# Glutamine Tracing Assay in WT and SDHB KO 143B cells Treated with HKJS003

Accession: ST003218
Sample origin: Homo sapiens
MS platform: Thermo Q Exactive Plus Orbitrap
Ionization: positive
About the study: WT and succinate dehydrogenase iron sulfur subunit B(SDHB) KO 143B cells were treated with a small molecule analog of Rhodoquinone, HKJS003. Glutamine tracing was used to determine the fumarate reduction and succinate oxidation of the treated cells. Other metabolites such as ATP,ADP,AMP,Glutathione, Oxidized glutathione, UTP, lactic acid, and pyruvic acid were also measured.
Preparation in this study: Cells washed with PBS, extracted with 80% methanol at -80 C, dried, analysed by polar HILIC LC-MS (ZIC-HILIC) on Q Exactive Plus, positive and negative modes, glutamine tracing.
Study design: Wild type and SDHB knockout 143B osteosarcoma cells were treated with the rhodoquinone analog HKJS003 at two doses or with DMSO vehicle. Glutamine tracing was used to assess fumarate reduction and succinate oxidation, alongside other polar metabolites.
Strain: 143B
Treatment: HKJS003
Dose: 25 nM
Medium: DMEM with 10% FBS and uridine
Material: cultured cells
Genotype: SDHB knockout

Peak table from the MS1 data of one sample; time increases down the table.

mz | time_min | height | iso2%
146.154 | 5.43 | 4.0e4 | -
342.095 | 5.43 | 3.9e4 | -
131.156 | 5.43 | 3.9e4 | -
759.222 | 5.43 | 3.8e4 | -
685.203 | 5.43 | 3.5e4 | -
213.149 | 5.43 | 3.3e4 | -
275.137 | 5.43 | 3.3e4 | -
107.071 | 5.43 | 2.9e4 | -
156.077 | 5.46 | 1.7e5 | -
183.113 | 5.46 | 1.6e5 | -
758.569 | 5.46 | 6.7e4 | -
177.069 | 5.46 | 6.6e4 | -
261.043 | 5.46 | 6.2e4 | -
789.618 | 5.46 | 5.1e4 | -
142.948 | 5.46 | 4.6e4 | -
332.145 | 5.46 | 4.5e4 | -
343.093 | 5.46 | 4.4e4 | -
718.573 | 5.46 | 4.0e4 | -
321.111 | 5.46 | 3.9e4 | -
168.077 | 5.48 | 5.0e5 | -
111.092 | 5.48 | 3.0e5 | -
132.110 | 5.48 | 2.9e5 | -
142.159 | 5.48 | 7.9e4 | -
158.081 | 5.48 | 7.3e4 | -
150.078 | 5.48 | 7.2e4 | -
192.040 | 5.48 | 3.4e4 | -
119.092 | 5.48 | 2.6e4 | -
152.057 | 5.50 | 3.8e5 | -
194.085 | 5.50 | 2.4e5 | -
110.072 | 5.50 | 1.6e5 | -
85.029 | 5.50 | 1.4e5 | -
248.104 | 5.50 | 9.2e4 | -
247.093 | 5.50 | 7.5e4 | -
391.284 | 5.50 | 7.4e4 | -
101.108 | 5.53 | 5.1e5 | -
177.090 | 5.53 | 2.1e5 | -
167.087 | 5.53 | 2.1e5 | -
162.076 | 5.53 | 2.1e5 | -
135.067 | 5.53 | 1.5e5 | -
154.087 | 5.53 | 1.5e5 | -
105.045 | 5.53 | 1.0e5 | -
179.100 | 5.53 | 1.0e5 | -
262.111 | 5.53 | 9.9e4 | -
174.128 | 5.53 | 9.5e4 | -
250.095 | 5.53 | 7.5e4 | -
481.160 | 5.53 | 5.4e4 | -
184.061 | 5.53 | 5.4e4 | -
217.092 | 5.53 | 5.3e4 | -
125.038 | 5.53 | 5.1e4 | -
243.170 | 5.53 | 4.3e4 | -
220.101 | 5.53 | 3.8e4 | -
271.166 | 5.55 | 2.6e5 | -
163.073 | 5.55 | 1.1e5 | -
109.076 | 5.55 | 5.8e4 | -
126.055 | 5.55 | 5.7e4 | -
225.105 | 5.57 | 5.4e5 | -
150.066 | 5.57 | 2.7e5 | -
225.111 | 5.57 | 1.8e5 | -
212.054 | 5.57 | 1.2e5 | -
268.104 | 5.57 | 1.1e5 | -
165.086 | 5.57 | 8.3e4 | -
174.014 | 5.57 | 8.0e4 | -
140.082 | 5.57 | 6.8e4 | -
178.127 | 5.57 | 5.1e4 | -
141.102 | 5.57 | 4.9e4 | -
101.071 | 5.57 | 4.7e4 | -
105.070 | 5.57 | 3.5e4 | -
121.081 | 5.60 | 4.7e5 | -
85.029 | 5.60 | 4.3e5 | -
219.098 | 5.60 | 4.3e5 | -
270.072 | 5.60 | 3.4e5 | -
247.087 | 5.60 | 3.1e5 | -
204.112 | 5.60 | 3.1e5 | -
76.076 | 5.60 | 2.3e5 | -
198.087 | 5.60 | 1.8e5 | -
169.097 | 5.60 | 1.1e5 | -
204.109 | 5.60 | 9.6e4 | -
266.062 | 5.60 | 8.6e4 | -
416.373 | 5.60 | 6.9e4 | -
286.046 | 5.60 | 5.6e4 | -
229.118 | 5.60 | 4.8e4 | -
178.118 | 5.60 | 4.3e4 | -
154.123 | 5.60 | 3.9e4 | -
152.057 | 5.62 | 5.4e5 | -
95.061 | 5.62 | 4.2e5 | -
208.098 | 5.62 | 3.7e5 | -
241.079 | 5.62 | 2.4e5 | -
135.060 | 5.62 | 1.5e5 | -
91.055 | 5.62 | 6.5e4 | -
162.079 | 5.62 | 6.2e4 | -
164.070 | 5.62 | 5.0e4 | -
107.066 | 5.62 | 4.8e4 | -
192.138 | 5.62 | 3.7e4 | -
86.099 | 5.65 | 3.6e5 | -
290.086 | 5.65 | 2.5e5 | -
180.028 | 5.65 | 2.3e5 | -
205.121 | 5.65 | 1.9e5 | -
145.050 | 5.65 | 1.3e5 | -
152.071 | 5.65 | 1.1e5 | -
200.049 | 5.65 | 1.1e5 | -
306.060 | 5.65 | 1.0e5 | -
263.061 | 5.65 | 6.8e4 | -
115.087 | 5.65 | 6.4e4 | -
202.119 | 5.65 | 5.9e4 | -
139.040 | 5.67 | 2.0e5 | -
357.203 | 5.67 | 1.6e5 | -
131.086 | 5.67 | 8.7e4 | -
214.099 | 5.67 | 8.6e4 | -
124.076 | 5.67 | 6.9e4 | -
97.065 | 5.67 | 6.6e4 | -
89.072 | 5.67 | 6.4e4 | -
388.254 | 5.67 | 5.2e4 | -
307.044 | 5.69 | 2.8e5 | -
174.125 | 5.69 | 1.8e5 | -
133.094 | 5.69 | 1.5e5 | -
140.037 | 5.69 | 1.5e5 | -
132.151 | 5.69 | 1.3e5 | -
132.056 | 5.69 | 7.6e4 | -
125.082 | 5.69 | 7.3e4 | -
186.113 | 5.69 | 6.5e4 | -
514.313 | 5.69 | 6.1e4 | -
174.113 | 5.69 | 5.5e4 | -
105.045 | 5.72 | 1.1e5 | -
119.087 | 5.72 | 9.4e4 | -
82.066 | 5.72 | 8.7e4 | -
180.102 | 5.72 | 7.0e4 | -
80.050 | 5.74 | 4.9e5 | -
291.070 | 5.74 | 4.8e5 | 42
150.051 | 5.74 | 2.4e5 | -
106.087 | 5.74 | 1.3e5 | -
269.088 | 5.74 | 1.3e5 | -
70.074 | 5.74 | 1.2e5 | -
391.284 | 5.74 | 8.3e4 | -
114.128 | 5.74 | 8.2e4 | -
213.094 | 5.74 | 6.4e4 | -
172.170 | 5.74 | 6.4e4 | -
228.123 | 5.74 | 5.1e4 | -
92.037 | 5.77 | 2.7e5 | -
172.040 | 5.77 | 2.2e5 | -
118.094 | 5.77 | 2.2e5 | -
118.080 | 5.77 | 2.1e5 | -
79.042 | 5.77 | 2.1e5 | -
300.121 | 5.77 | 1.3e5 | -
193.095 | 5.77 | 1.3e5 | -
118.104 | 5.77 | 1.2e5 | -
294.061 | 5.77 | 1.2e5 | -
105.001 | 5.77 | 1.1e5 | -
357.147 | 5.77 | 1.0e5 | -
219.080 | 5.77 | 8.7e4 | -
115.076 | 5.77 | 8.1e4 | -
86.091 | 5.77 | 8.0e4 | -
388.342 | 5.77 | 7.9e4 | -
150.045 | 5.77 | 7.8e4 | -
570.458 | 5.77 | 7.8e4 | -
86.109 | 5.77 | 7.7e4 | -
86.105 | 5.77 | 7.5e4 | -
119.085 | 5.77 | 6.8e4 | -
312.111 | 5.77 | 6.4e4 | -
194.022 | 5.79 | 4.7e5 | -
115.021 | 5.79 | 9.1e4 | -
142.069 | 5.79 | 8.2e4 | -
257.147 | 5.79 | 7.9e4 | -
150.117 | 5.79 | 6.7e4 | -
380.337 | 5.79 | 6.7e4 | -
140.068 | 5.81 | 2.7e5 | -
334.093 | 5.81 | 1.1e5 | -
99.056 | 5.81 | 1.1e5 | -
191.085 | 5.81 | 1.0e5 | -
228.082 | 5.81 | 9.3e4 | -
261.121 | 5.81 | 8.1e4 | -
85.011 | 5.81 | 7.5e4 | -
355.029 | 5.81 | 6.8e4 | -
105.053 | 5.81 | 5.5e4 | -
288.191 | 5.81 | 4.0e4 | -
87.027 | 5.84 | 5.4e5 | -
144.081 | 5.84 | 4.2e5 | -
134.031 | 5.84 | 1.4e5 | -
280.139 | 5.84 | 1.2e5 | -
105.050 | 5.84 | 1.0e5 | -
285.119 | 5.84 | 7.0e4 | -
431.169 | 5.84 | 6.9e4 | -
319.140 | 5.84 | 6.5e4 | -
160.076 | 5.84 | 5.7e4 | -
118.066 | 5.86 | 5.1e5 | -
132.081 | 5.86 | 3.5e5 | -
170.060 | 5.86 | 2.4e5 | -
126.067 | 5.86 | 1.4e5 | -
253.129 | 5.86 | 1.2e5 | -
377.011 | 5.86 | 7.3e4 | -
101.071 | 5.86 | 6.8e4 | -
532.440 | 5.86 | 6.5e4 | -
125.082 | 5.86 | 5.9e4 | -
206.095 | 5.88 | 1.4e5 | -
130.065 | 5.88 | 1.2e5 | -
143.073 | 5.88 | 8.4e4 | -
258.109 | 5.88 | 8.2e4 | -
172.061 | 5.88 | 7.9e4 | -
105.045 | 5.88 | 7.9e4 | -
112.076 | 5.88 | 7.6e4 | -
475.133 | 5.88 | 7.4e4 | -
